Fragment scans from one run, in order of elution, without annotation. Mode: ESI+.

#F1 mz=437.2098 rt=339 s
{"peak_list": [[96.0860, 67], [115.9432, 80], [117.0775, 70], [140.9267, 68], [179.0697, 67], [180.1446, 87], [222.8852, 72], [251.1369, 78], [258.9136, 82], [261.0379, 68], [263.1185, 78], [276.9417, 68], [295.1524, 82], [297.9215, 70], [303.0029, 88], [303.1215, 100], [304.1194, 78], [311.1318, 74], [313.1360, 75], [355.1587, 72], [361.2152, 78], [365.1901, 76]]}

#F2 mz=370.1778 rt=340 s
{"peak_list": [[131.0043, 29], [131.0212, 21], [147.0275, 23], [149.0131, 21], [153.0290, 24], [166.0424, 21], [174.0349, 21], [180.0992, 22], [200.0443, 22], [208.1140, 21], [228.0574, 100], [229.0478, 21], [239.0890, 25], [246.1910, 21], [261.0301, 25], [267.9154, 22], [288.9355, 25], [289.1367, 82], [290.1492, 23], [293.0478, 38], [311.0712, 28], [361.1714, 25]]}

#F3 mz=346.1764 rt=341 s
{"peak_list": [[117.0152, 16], [118.0257, 18], [119.0788, 17], [147.0302, 41], [152.0190, 17], [156.0350, 79], [182.9900, 17], [200.0424, 18], [201.0034, 24], [210.0530, 17], [228.0558, 82], [229.0572, 31], [237.0349, 19], [256.8844, 18], [261.0327, 25], [265.1364, 100], [266.1432, 18], [293.0567, 83], [302.1300, 23], [311.1808, 24], [311.2668, 29], [319.1767, 22]]}

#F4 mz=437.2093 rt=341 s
{"peak_list": [[136.0020, 68], [139.0736, 92], [172.9865, 76], [188.0262, 79], [196.9218, 100], [203.0684, 77], [209.0763, 77], [216.0778, 71], [222.9003, 65], [228.0552, 67], [235.0902, 69], [240.9057, 95], [247.0382, 72], [259.0196, 72], [261.1507, 81], [304.1244, 89], [347.1411, 65], [373.2246, 67], [375.2844, 79], [394.2356, 80], [407.1584, 65], [417.2801, 69]]}

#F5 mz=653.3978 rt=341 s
{"peak_list": [[111.1201, 10], [115.1134, 11], [135.1148, 18], [136.1181, 10], [137.1357, 17], [145.0518, 15], [149.1318, 12], [163.0600, 9], [207.2129, 12], [219.2086, 38], [237.2216, 100], [238.2230, 17], [239.2370, 9], [255.2296, 44], [311.2578, 93], [312.2589, 23], [329.2666, 32], [361.1021, 9], [421.6617, 9], [437.1951, 11], [650.4088, 9], [651.2972, 11]]}

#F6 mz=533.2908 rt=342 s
{"peak_list": [[109.0979, 54], [121.0714, 51], [121.0999, 53], [157.0910, 54], [167.1293, 65], [191.0705, 59], [211.2027, 100], [212.2147, 50], [229.0422, 63], [259.0731, 78], [279.1458, 51], [317.1323, 52], [331.0035, 84], [332.1813, 49], [336.1431, 62], [337.2313, 61], [349.2024, 54], [351.1502, 69], [357.1086, 53], [397.1020, 56], [447.2748, 52], [475.3289, 54]]}

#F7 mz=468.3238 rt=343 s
{"peak_list": [[104.1051, 31], [121.0692, 9], [123.0392, 10], [125.0007, 11], [155.1043, 10], [158.9875, 8], [174.1403, 8], [181.0275, 8], [181.1212, 8], [183.8662, 11], [184.0721, 100], [198.1414, 9], [199.1484, 11], [253.0870, 8], [256.2280, 9], [278.0993, 10], [285.2339, 16], [319.1094, 8], [355.1599, 9], [359.2517, 9], [389.2531, 9], [405.2415, 9]]}

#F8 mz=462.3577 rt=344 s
{"peak_list": [[104.1056, 100], [132.1004, 38], [143.0257, 16], [146.0837, 19], [163.1373, 16], [169.0414, 15], [171.0332, 18], [178.1032, 18], [183.0685, 18], [191.0377, 18], [193.0870, 17], [201.1308, 20], [219.0666, 18], [219.1019, 20], [291.9108, 16], [329.8571, 20], [330.8410, 24], [355.1527, 26], [379.9414, 19], [389.9096, 18], [405.2914, 16], [460.1962, 17]]}

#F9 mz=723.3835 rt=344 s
{"peak_list": [[121.0606, 80], [194.1310, 100], [221.0505, 67], [223.0374, 66], [357.1918, 80], [366.9427, 78], [369.0578, 76], [371.1172, 76], [372.6527, 76], [419.0716, 78], [438.1969, 76], [440.2990, 92], [461.0932, 72], [471.2294, 83], [474.1024, 68], [561.3344, 70], [567.7274, 72], [595.8504, 99], [646.3004, 63], [666.6915, 63], [721.3659, 99], [721.4409, 74]]}

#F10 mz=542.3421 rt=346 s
{"peak_list": [[123.0415, 14], [125.0009, 11], [134.1011, 11], [146.9822, 9], [148.1136, 9], [153.0515, 10], [175.1397, 9], [184.0174, 12], [184.0728, 100], [185.0764, 10], [203.0743, 9], [203.1424, 10], [213.1625, 10], [225.9745, 12], [237.1210, 10], [269.1357, 10], [284.0752, 15], [293.0625, 12], [331.1666, 9], [404.4929, 11], [416.8416, 9], [444.2748, 10]]}

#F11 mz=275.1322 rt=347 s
{"peak_list": [[98.9757, 22], [119.0838, 23], [124.9940, 20], [131.0005, 100], [133.1005, 22], [145.0990, 14], [147.0307, 29], [147.1221, 15], [149.0112, 46], [156.0349, 81], [157.0411, 14], [158.9962, 16], [161.1293, 16], [165.0371, 22], [179.0807, 14], [182.9947, 21], [194.9385, 14], [203.0187, 16], [208.0303, 15], [217.0444, 18], [219.0192, 15], [225.0330, 13]]}

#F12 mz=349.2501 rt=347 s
{"peak_list": [[91.0534, 35], [95.0821, 32], [103.0517, 31], [105.0671, 29], [119.0857, 100], [121.0994, 66], [131.0842, 35], [133.1022, 87], [145.1011, 34], [147.1129, 50], [148.1189, 31], [157.1021, 32], [161.0968, 32], [161.1341, 29], [172.1253, 31], [175.1445, 70], [183.1174, 29], [199.1497, 28], [213.1626, 31], [215.1797, 50], [229.1911, 30], [241.1866, 28]]}

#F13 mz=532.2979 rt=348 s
{"peak_list": [[119.0867, 20], [141.0852, 23], [145.1013, 22], [147.0568, 20], [156.0326, 27], [158.9698, 20], [163.1447, 21], [186.1344, 21], [211.1935, 30], [242.2012, 23], [256.1418, 20], [276.1313, 100], [277.1328, 43], [278.1290, 20], [287.2570, 20], [293.0641, 20], [295.1597, 21], [351.2479, 36], [451.2421, 22], [451.7725, 22], [469.3295, 20], [523.3121, 21]]}

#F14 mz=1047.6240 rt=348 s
{"peak_list": [[129.0492, 7], [347.1746, 8], [405.2493, 6], [532.2963, 11], [533.1553, 9], [533.2726, 9], [534.2698, 5], [535.2816, 100], [536.2931, 39], [537.2900, 12], [538.6238, 6], [539.0304, 5], [576.5472, 5], [614.7140, 7], [687.3354, 7], [717.3016, 7], [718.3680, 7], [740.9784, 6], [808.2841, 6], [862.2108, 5], [937.6584, 7], [1043.4324, 5]]}

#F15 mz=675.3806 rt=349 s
{"peak_list": [[109.0625, 54], [150.1281, 73], [156.0972, 93], [163.0608, 100], [215.1310, 53], [221.1892, 72], [279.1123, 51], [325.1349, 52], [347.2079, 53], [365.1791, 59], [403.1887, 54], [404.2323, 52], [405.1938, 76], [420.1945, 59], [425.2001, 53], [431.2664, 56], [512.2760, 57], [532.7831, 73], [551.1107, 52], [586.2308, 56], [612.2001, 56], [636.2125, 68]]}

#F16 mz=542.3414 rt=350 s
{"peak_list": [[104.1064, 44], [107.9648, 16], [130.9985, 15], [158.9923, 16], [159.1228, 41], [172.1237, 16], [184.0724, 100], [185.0877, 22], [186.0773, 17], [219.1780, 19], [265.2154, 15], [278.1455, 15], [289.0778, 15], [293.0605, 16], [298.8671, 17], [307.1884, 19], [323.2141, 15], [341.1784, 15], [405.3532, 15], [417.2302, 16], [447.2153, 17], [483.2580, 15]]}

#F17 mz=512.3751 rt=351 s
{"peak_list": [[104.1057, 100], [105.0718, 9], [105.1068, 22], [107.9679, 9], [119.0803, 8], [132.1004, 21], [133.1022, 13], [161.1319, 11], [163.1194, 10], [166.0761, 8], [171.1114, 12], [178.1063, 31], [193.1034, 8], [234.1399, 7], [241.2083, 9], [242.1333, 7], [252.1558, 9], [259.2077, 11], [269.1422, 7], [356.8568, 9], [362.2910, 7], [396.1628, 8]]}

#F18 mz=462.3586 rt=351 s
{"peak_list": [[95.0841, 14], [104.1047, 100], [105.0677, 13], [105.1105, 13], [117.0670, 13], [119.0803, 17], [132.1010, 43], [133.1004, 14], [139.0667, 14], [146.0836, 14], [151.0734, 14], [167.1473, 14], [178.9449, 13], [185.1340, 14], [193.0840, 13], [230.0916, 14], [232.1278, 24], [264.1862, 15], [272.9198, 14], [277.1345, 13], [389.2768, 16], [391.1520, 14]]}

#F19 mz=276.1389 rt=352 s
{"peak_list": [[91.0542, 17], [97.0255, 13], [105.0674, 19], [105.0881, 11], [107.0857, 15], [109.0231, 18], [111.0796, 14], [119.0822, 13], [124.0280, 11], [131.0001, 100], [132.0052, 14], [134.9956, 13], [135.0777, 10], [147.0302, 24], [147.1085, 17], [149.0107, 32], [156.0340, 29], [173.0121, 16], [191.0207, 14], [209.0334, 17], [233.0265, 12], [235.1363, 15]]}

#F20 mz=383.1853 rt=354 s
{"peak_list": [[121.0583, 9], [131.0002, 17], [137.0579, 10], [147.0297, 15], [156.0354, 38], [157.0071, 9], [158.9963, 13], [159.1147, 10], [170.9988, 11], [177.0065, 19], [182.0398, 12], [193.0785, 9], [221.1177, 47], [228.0565, 38], [233.0342, 13], [237.0609, 36], [277.0583, 13], [279.0396, 15], [293.0529, 15], [302.1440, 100], [367.1930, 36], [368.1967, 11]]}

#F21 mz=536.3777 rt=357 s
{"peak_list": [[104.1064, 100], [105.1072, 12], [117.0694, 8], [119.0806, 9], [126.0959, 9], [132.1001, 19], [209.0798, 8], [209.1086, 8], [214.0792, 9], [221.1188, 13], [237.0632, 15], [252.1518, 8], [311.1542, 8], [319.1172, 9], [351.7367, 7], [359.7959, 10], [363.1483, 9], [363.1786, 9], [373.2296, 8], [407.0392, 8], [419.2268, 7], [533.2648, 8]]}

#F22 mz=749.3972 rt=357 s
{"peak_list": [[107.9650, 88], [248.0942, 100], [267.1125, 71], [319.2239, 98], [332.1385, 75], [347.0829, 86], [393.2968, 75], [407.2360, 88], [450.1804, 75], [467.2507, 73], [486.8669, 71], [487.2815, 83], [536.3369, 100], [545.3760, 78], [561.2116, 90], [571.2519, 90], [585.6158, 75], [615.2734, 92], [618.4171, 92], [642.7440, 81], [706.0799, 88], [747.4286, 75]]}

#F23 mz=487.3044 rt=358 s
{"peak_list": [[104.1055, 93], [131.0604, 79], [132.0969, 84], [149.1280, 70], [156.0305, 71], [161.0496, 94], [235.0940, 76], [236.0317, 86], [239.0899, 74], [247.0702, 76], [259.0876, 100], [279.1696, 87], [288.1794, 71], [296.0912, 71], [304.0963, 97], [314.1311, 87], [324.0888, 73], [336.8958, 71], [337.2502, 70], [357.1770, 73], [457.1405, 87], [476.3153, 74]]}

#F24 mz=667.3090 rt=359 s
{"peak_list": [[179.1050, 10], [203.0572, 11], [249.1580, 10], [283.0183, 100], [284.0186, 18], [285.0224, 9], [310.9611, 10], [312.9647, 10], [357.0575, 10], [365.1268, 10], [366.2305, 11], [379.2089, 9], [385.2809, 20], [407.2449, 10], [441.1768, 9], [471.2384, 9], [488.2350, 9], [505.2399, 10], [532.2702, 10], [551.2430, 10], [565.3310, 9], [667.3008, 20]]}

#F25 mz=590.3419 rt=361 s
{"peak_list": [[131.0863, 19], [146.9789, 100], [149.0983, 17], [159.1077, 18], [185.0904, 20], [201.0061, 19], [237.1115, 21], [240.1273, 16], [271.1469, 16], [303.1105, 16], [321.1636, 16], [385.2888, 29], [386.2781, 17], [405.2932, 29], [407.2502, 42], [408.1548, 22], [443.2585, 52], [503.3262, 15], [531.2507, 69], [532.2449, 16], [532.2527, 20], [535.2847, 16]]}

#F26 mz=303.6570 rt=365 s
{"peak_list": [[104.1082, 50], [124.9984, 28], [131.0832, 40], [149.0404, 24], [154.0332, 21], [158.0356, 44], [166.0686, 21], [176.0973, 25], [181.0292, 29], [181.0519, 25], [182.1031, 22], [184.0736, 100], [192.9532, 22], [206.0691, 21], [210.9629, 28], [212.2336, 73], [223.0197, 21], [228.0738, 24], [244.0152, 21], [250.9548, 24], [273.1043, 21], [295.1432, 21]]}

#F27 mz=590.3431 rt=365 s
{"peak_list": [[104.1069, 15], [104.1271, 14], [146.9812, 17], [201.1584, 14], [262.9965, 12], [304.1506, 14], [313.0515, 11], [332.1951, 15], [337.0917, 12], [374.8484, 12], [385.2673, 12], [402.1219, 13], [407.2555, 19], [432.2128, 13], [445.8230, 15], [452.2627, 12], [480.3439, 13], [503.3553, 13], [531.2490, 100], [532.2539, 43], [534.2534, 12], [561.8137, 16]]}

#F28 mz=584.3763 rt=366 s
{"peak_list": [[104.1018, 17], [123.0500, 19], [130.0752, 20], [136.9342, 19], [151.1049, 18], [168.1055, 17], [184.0739, 20], [191.0316, 20], [270.0630, 23], [271.0779, 17], [383.2227, 20], [409.3012, 17], [411.9629, 17], [446.8657, 18], [473.0657, 23], [481.2465, 31], [482.2593, 19], [525.2794, 100], [526.2817, 68], [527.3003, 22], [530.0298, 19], [531.0704, 18]]}

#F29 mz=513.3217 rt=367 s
{"peak_list": [[104.1035, 70], [105.1099, 25], [135.1124, 27], [163.0761, 25], [163.1447, 37], [167.0366, 24], [184.0709, 33], [185.0473, 24], [187.1442, 25], [203.0553, 25], [205.0259, 24], [249.0726, 31], [257.0601, 24], [261.2161, 100], [282.1597, 23], [313.2633, 24], [314.2821, 23], [335.0056, 23], [338.0980, 24], [355.1256, 23], [381.2454, 23], [431.2542, 24]]}

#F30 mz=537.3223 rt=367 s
{"peak_list": [[104.1079, 100], [107.0846, 60], [147.1197, 71], [179.1100, 95], [184.0672, 61], [193.0729, 76], [255.9572, 62], [257.2196, 67], [277.1675, 64], [279.1391, 66], [285.2238, 75], [289.1390, 79], [306.2477, 65], [322.1956, 62], [383.2381, 64], [404.3126, 80], [415.2502, 62], [435.2808, 65], [474.3314, 62], [479.2419, 72], [482.8560, 69], [535.3361, 79]]}

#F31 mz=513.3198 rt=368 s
{"peak_list": [[78.9958, 45], [104.1081, 100], [105.1007, 53], [123.0772, 64], [124.9996, 52], [132.1027, 56], [133.0824, 47], [139.0718, 52], [147.1153, 50], [166.0407, 50], [187.0268, 52], [229.1092, 62], [250.8323, 45], [264.2096, 45], [277.0823, 50], [333.0934, 49], [333.2351, 56], [335.2034, 47], [395.2059, 58], [398.8701, 52], [399.3273, 56], [433.3246, 57]]}

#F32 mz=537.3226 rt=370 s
{"peak_list": [[95.0881, 78], [112.9904, 94], [130.9966, 75], [147.1127, 85], [165.0827, 69], [193.1285, 90], [197.1290, 82], [199.1459, 88], [223.0910, 100], [249.1484, 82], [253.1001, 69], [270.2145, 78], [284.1326, 79], [285.2206, 91], [293.2112, 81], [312.3311, 94], [383.2148, 75], [404.7896, 69], [431.3129, 76], [481.0350, 74], [495.8261, 78], [535.3181, 88]]}

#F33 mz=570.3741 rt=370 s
{"peak_list": [[124.9965, 25], [133.0616, 16], [146.9824, 17], [147.1151, 16], [163.1171, 16], [184.0715, 100], [185.0764, 18], [267.2034, 16], [287.8752, 16], [306.0288, 18], [317.2462, 22], [323.1721, 16], [325.1248, 17], [334.0998, 18], [338.1754, 18], [363.2840, 18], [389.0731, 19], [390.6567, 19], [395.4625, 16], [446.7495, 17], [497.2053, 17], [567.3174, 17]]}

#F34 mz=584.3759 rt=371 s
{"peak_list": [[149.0745, 12], [165.0495, 12], [167.1115, 13], [173.1388, 12], [209.1200, 13], [239.1206, 12], [240.1712, 13], [250.0760, 12], [263.1686, 14], [277.1548, 13], [289.1192, 11], [301.6717, 15], [341.0251, 12], [347.1495, 12], [375.9874, 11], [394.4302, 11], [469.2832, 12], [481.2589, 16], [513.2979, 11], [525.2797, 100], [526.2872, 41], [527.2800, 32]]}

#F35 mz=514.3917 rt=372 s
{"peak_list": [[104.1036, 100], [144.0630, 27], [146.9828, 33], [148.0048, 34], [184.0743, 28], [213.0495, 34], [229.0637, 36], [235.0634, 26], [239.1237, 30], [257.0669, 30], [293.1670, 32], [319.9068, 44], [363.2332, 27], [365.2675, 37], [370.9299, 30], [381.1567, 40], [383.1877, 29], [403.3575, 30], [410.3462, 27], [424.0898, 33], [459.2525, 60], [478.2543, 28]]}

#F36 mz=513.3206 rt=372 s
{"peak_list": [[104.1048, 51], [104.1254, 55], [122.0612, 41], [123.0769, 40], [181.1000, 50], [184.0734, 73], [203.0433, 60], [225.1108, 50], [243.2217, 59], [244.0791, 47], [275.0415, 41], [279.1228, 44], [313.2732, 80], [333.6887, 43], [358.0121, 45], [375.2119, 41], [381.2158, 41], [383.1913, 52], [478.3344, 100], [479.3034, 44], [492.1899, 42], [497.3293, 42]]}

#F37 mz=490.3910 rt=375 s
{"peak_list": [[103.0377, 21], [104.1051, 100], [105.9612, 21], [132.0991, 81], [163.0789, 19], [178.1098, 37], [191.0653, 24], [222.9038, 18], [247.2140, 21], [252.1448, 18], [253.1413, 20], [261.1803, 20], [283.0669, 24], [284.9854, 19], [299.1846, 19], [303.1529, 25], [321.1967, 25], [343.1968, 18], [348.2553, 20], [361.2278, 18], [416.3367, 23], [488.3740, 21]]}

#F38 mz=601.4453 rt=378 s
{"peak_list": [[97.0720, 79], [121.1033, 68], [122.1095, 70], [132.1035, 84], [142.0752, 84], [150.1234, 71], [158.9976, 78], [173.1333, 71], [209.1327, 73], [259.1737, 73], [268.9639, 74], [270.9835, 76], [275.0331, 90], [334.2485, 72], [343.0323, 100], [345.0386, 73], [355.8875, 74], [365.2328, 72], [433.2447, 78], [446.2234, 77], [459.3210, 82], [518.2986, 79]]}

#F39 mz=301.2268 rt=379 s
{"peak_list": [[91.0526, 72], [104.1048, 100], [105.0670, 62], [112.9879, 40], [117.0686, 95], [118.9173, 39], [121.0964, 43], [130.9973, 36], [133.1014, 67], [134.1054, 48], [136.9327, 93], [143.0819, 41], [145.1015, 51], [157.0989, 41], [159.1133, 47], [162.9462, 55], [180.9569, 55], [184.0739, 99], [192.9576, 60], [208.0061, 39], [210.9717, 41], [228.9762, 41]]}

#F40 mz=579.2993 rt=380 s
{"peak_list": [[104.1088, 20], [112.9921, 9], [115.0336, 14], [197.0668, 9], [208.0701, 10], [230.9912, 15], [232.0000, 10], [249.0013, 20], [341.0492, 25], [353.2637, 100], [354.2682, 15], [367.0598, 9], [369.2134, 9], [399.7191, 9], [424.2522, 10], [435.2592, 10], [468.7686, 10], [477.2234, 11], [489.7543, 11], [507.3102, 9], [569.0305, 9], [577.3256, 15]]}

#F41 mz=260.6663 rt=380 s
{"peak_list": [[104.1046, 100], [112.9896, 41], [118.9197, 30], [125.0027, 24], [131.0349, 23], [136.9312, 43], [154.9479, 26], [158.0500, 31], [160.9152, 25], [162.9438, 79], [172.9628, 28], [180.9565, 43], [181.9978, 29], [184.0709, 91], [185.0714, 23], [192.9532, 39], [198.9532, 24], [200.9224, 24], [210.9675, 77], [228.9800, 25], [236.9622, 23], [240.0333, 27]]}

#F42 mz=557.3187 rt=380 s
{"peak_list": [[96.0890, 13], [109.1039, 15], [112.0442, 12], [123.1118, 12], [149.1322, 12], [157.1007, 12], [161.1273, 12], [163.1445, 13], [190.9959, 14], [192.0094, 12], [221.2246, 13], [239.2347, 100], [240.2377, 19], [257.2508, 18], [282.9085, 12], [313.2680, 61], [314.2759, 19], [331.2786, 12], [377.0248, 13], [386.1332, 15], [388.1772, 17], [539.2961, 18]]}

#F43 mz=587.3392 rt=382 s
{"peak_list": [[104.1057, 94], [129.0695, 56], [146.9892, 55], [173.1357, 48], [205.1981, 60], [254.1010, 48], [270.0405, 49], [297.1151, 53], [302.1359, 100], [305.1479, 55], [357.1685, 51], [371.2242, 64], [377.1720, 69], [431.0845, 50], [457.2371, 51], [469.7650, 47], [472.5729, 60], [476.2661, 50], [490.3804, 57], [496.0775, 54], [504.3398, 81], [525.2167, 74]]}

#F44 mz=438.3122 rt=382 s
{"peak_list": [[98.9816, 8], [104.1092, 11], [109.1002, 7], [142.0244, 8], [150.0261, 7], [153.0542, 7], [210.9718, 9], [235.0634, 7], [237.1460, 7], [257.0862, 7], [266.2829, 100], [267.2852, 43], [268.2877, 14], [279.1762, 8], [284.2968, 19], [285.2980, 9], [297.2773, 8], [309.1039, 8], [349.1920, 8], [364.2467, 13], [378.2213, 7], [436.3120, 12]]}

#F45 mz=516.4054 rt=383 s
{"peak_list": [[104.1064, 100], [123.1124, 22], [132.1001, 42], [145.0921, 21], [161.1355, 23], [178.1031, 30], [178.1740, 27], [179.0944, 26], [181.1510, 24], [199.0871, 21], [210.1286, 22], [234.1703, 28], [238.1553, 32], [240.1404, 22], [265.2681, 27], [307.1266, 23], [333.1511, 23], [356.3237, 22], [363.1824, 24], [379.8292, 23], [455.3084, 21], [459.2518, 46]]}

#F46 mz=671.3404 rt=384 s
{"peak_list": [[177.0917, 7], [203.0688, 11], [235.1273, 7], [283.0185, 100], [284.0236, 10], [299.0709, 7], [369.1610, 8], [376.0103, 8], [389.3064, 10], [411.2859, 7], [415.8674, 10], [433.3072, 8], [441.4775, 7], [445.1775, 9], [454.7816, 8], [455.0915, 7], [491.2588, 8], [504.3332, 7], [504.7778, 7], [566.7605, 7], [639.3674, 8], [653.4183, 8]]}

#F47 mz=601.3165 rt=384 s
{"peak_list": [[119.0870, 75], [172.0771, 48], [215.1752, 50], [217.1063, 51], [265.1059, 48], [289.1495, 67], [289.2172, 52], [293.0442, 54], [309.2786, 51], [313.1616, 47], [343.0262, 100], [349.1694, 69], [379.1737, 82], [387.3006, 63], [397.1778, 62], [425.2707, 70], [431.2879, 48], [450.8727, 47], [467.2890, 67], [485.8526, 64], [565.1649, 48], [581.0777, 51]]}

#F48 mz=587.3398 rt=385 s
{"peak_list": [[123.0859, 96], [180.1106, 73], [203.1485, 96], [253.1161, 73], [259.1229, 76], [273.1111, 67], [304.8708, 66], [305.1801, 70], [319.1884, 72], [326.8499, 87], [355.1640, 81], [385.8455, 73], [388.9164, 76], [429.1625, 66], [431.2719, 100], [439.2186, 78], [448.8134, 70], [453.2047, 96], [501.8226, 88], [502.0590, 76], [526.3090, 67], [541.2706, 81]]}

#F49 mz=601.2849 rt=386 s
{"peak_list": [[107.9599, 87], [124.0882, 75], [163.0765, 70], [189.0160, 80], [211.0239, 71], [227.1402, 81], [239.1423, 83], [258.1915, 85], [287.2309, 77], [307.1581, 67], [330.9029, 75], [331.1165, 91], [343.0460, 78], [395.0196, 75], [402.0598, 84], [438.3098, 83], [470.2109, 74], [475.3647, 68], [485.2129, 83], [503.2637, 100], [527.4465, 72], [581.9230, 81]]}

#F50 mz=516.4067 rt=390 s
{"peak_list": [[104.1056, 100], [132.1009, 37], [147.0546, 25], [156.9490, 26], [218.1249, 28], [247.2263, 20], [252.1495, 23], [252.2015, 30], [257.0794, 24], [266.2606, 20], [268.1702, 24], [291.2106, 33], [331.2246, 20], [348.9870, 25], [353.1522, 27], [361.1632, 22], [371.2439, 22], [385.1493, 24], [388.8765, 29], [442.2763, 22], [459.2358, 23], [460.2899, 24]]}

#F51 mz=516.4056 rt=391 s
{"peak_list": [[104.1041, 72], [128.0769, 38], [132.1030, 100], [173.0550, 31], [174.9425, 52], [195.0250, 28], [203.0689, 33], [262.0495, 30], [282.9062, 36], [291.1736, 37], [295.0578, 36], [314.1628, 31], [322.8860, 29], [329.2034, 46], [333.2019, 29], [339.1936, 29], [344.8875, 30], [364.1349, 35], [426.9141, 35], [439.2934, 28], [514.3559, 40], [514.4011, 29]]}

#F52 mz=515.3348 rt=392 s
{"peak_list": [[104.1052, 86], [132.1013, 53], [146.9823, 100], [163.0458, 62], [164.1123, 65], [181.0759, 50], [189.1280, 51], [197.0785, 50], [203.0557, 50], [223.0404, 54], [278.1096, 74], [279.0396, 54], [286.1286, 77], [289.0074, 62], [301.0772, 60], [321.9352, 54], [369.1571, 51], [377.2346, 49], [388.2450, 49], [388.2725, 49], [457.2639, 94], [458.2778, 75]]}

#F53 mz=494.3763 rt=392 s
{"peak_list": [[97.1014, 18], [104.1061, 100], [109.0980, 33], [124.9983, 20], [141.1635, 19], [148.9796, 18], [182.0345, 19], [184.0742, 82], [239.2345, 36], [239.9706, 29], [240.0983, 55], [240.2512, 20], [251.1313, 19], [257.2461, 20], [304.8808, 21], [307.0879, 18], [313.2773, 46], [339.1897, 19], [342.9423, 21], [346.2635, 18], [349.1470, 19], [358.9240, 21]]}

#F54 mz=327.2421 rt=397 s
{"peak_list": [[107.0841, 32], [117.0687, 100], [119.0850, 33], [120.0860, 38], [122.0635, 23], [133.1030, 30], [143.0824, 51], [145.0990, 39], [147.1142, 37], [150.1115, 27], [159.1175, 40], [161.1370, 34], [162.1349, 38], [169.1016, 32], [171.1173, 40], [173.1378, 26], [183.1144, 34], [197.1328, 31], [212.1500, 24], [214.1777, 34], [221.1317, 27], [227.1770, 32]]}

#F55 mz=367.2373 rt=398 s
{"peak_list": [[98.9873, 63], [119.0841, 89], [131.0824, 92], [135.1518, 74], [142.0823, 79], [143.0828, 66], [146.1053, 74], [153.1304, 72], [159.1192, 100], [171.1411, 64], [173.1342, 88], [176.1051, 72], [196.1269, 67], [199.0671, 65], [203.1708, 68], [224.2010, 64], [293.1122, 68], [305.1414, 68], [311.2064, 69], [326.2236, 65], [348.2847, 64], [365.2823, 69]]}

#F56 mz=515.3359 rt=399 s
{"peak_list": [[129.0697, 76], [159.1131, 81], [183.0442, 100], [185.0436, 89], [203.1425, 87], [239.0127, 68], [240.1864, 65], [248.2412, 89], [281.0712, 74], [291.1461, 64], [297.0985, 74], [307.1855, 64], [329.8823, 69], [343.2264, 64], [359.2105, 100], [369.6887, 85], [393.2292, 65], [405.1621, 79], [461.7855, 92], [474.3448, 74], [475.0212, 85], [475.3032, 71]]}

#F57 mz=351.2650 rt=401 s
{"peak_list": [[91.0526, 23], [105.0677, 100], [117.0710, 67], [121.1008, 40], [125.0939, 19], [131.0841, 37], [133.1021, 49], [138.0988, 19], [139.0804, 21], [147.1151, 31], [149.1419, 23], [160.1234, 24], [163.1012, 20], [163.1444, 50], [173.1172, 21], [175.1469, 28], [176.1522, 24], [189.1279, 23], [221.1563, 21], [229.9492, 19], [241.1990, 45], [265.1504, 20]]}

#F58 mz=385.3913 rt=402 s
{"peak_list": [[145.9606, 8], [158.1050, 12], [183.0598, 11], [188.9167, 8], [237.1082, 7], [261.1118, 7], [262.1129, 9], [263.8751, 10], [269.1350, 9], [271.9830, 12], [272.8765, 10], [274.1403, 9], [274.9119, 8], [295.8195, 10], [300.9175, 9], [324.3242, 100], [325.3253, 37], [326.3521, 11], [327.2083, 9], [330.1814, 9], [359.4170, 9], [383.2875, 10]]}

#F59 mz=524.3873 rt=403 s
{"peak_list": [[125.0973, 12], [137.0603, 13], [153.0958, 15], [179.1367, 12], [184.0728, 100], [185.0765, 26], [206.1746, 13], [221.1895, 13], [236.0895, 13], [243.1750, 14], [268.2028, 13], [281.0278, 11], [291.2173, 17], [341.3016, 14], [348.2686, 12], [387.1242, 15], [391.1206, 14], [407.3076, 13], [417.2726, 14], [463.3606, 12], [485.0323, 13], [506.1600, 12]]}

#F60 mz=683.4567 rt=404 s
{"peak_list": [[133.0682, 61], [137.0579, 76], [150.1379, 97], [181.0810, 87], [183.1113, 64], [204.1192, 73], [205.1298, 90], [210.1252, 84], [277.1873, 73], [304.2240, 79], [305.1898, 76], [325.2140, 66], [365.2097, 87], [366.9002, 63], [397.2486, 100], [485.2861, 69], [504.1735, 69], [558.4421, 64], [580.3334, 87], [581.2399, 66], [602.8508, 66], [610.3109, 63]]}

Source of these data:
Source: Acropora yongei
Mass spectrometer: maXis
Method: C18 UPLC, positive ESI, maXis Q-TOF
Material: coral tissue extract
Extract: 70% methanol
Study: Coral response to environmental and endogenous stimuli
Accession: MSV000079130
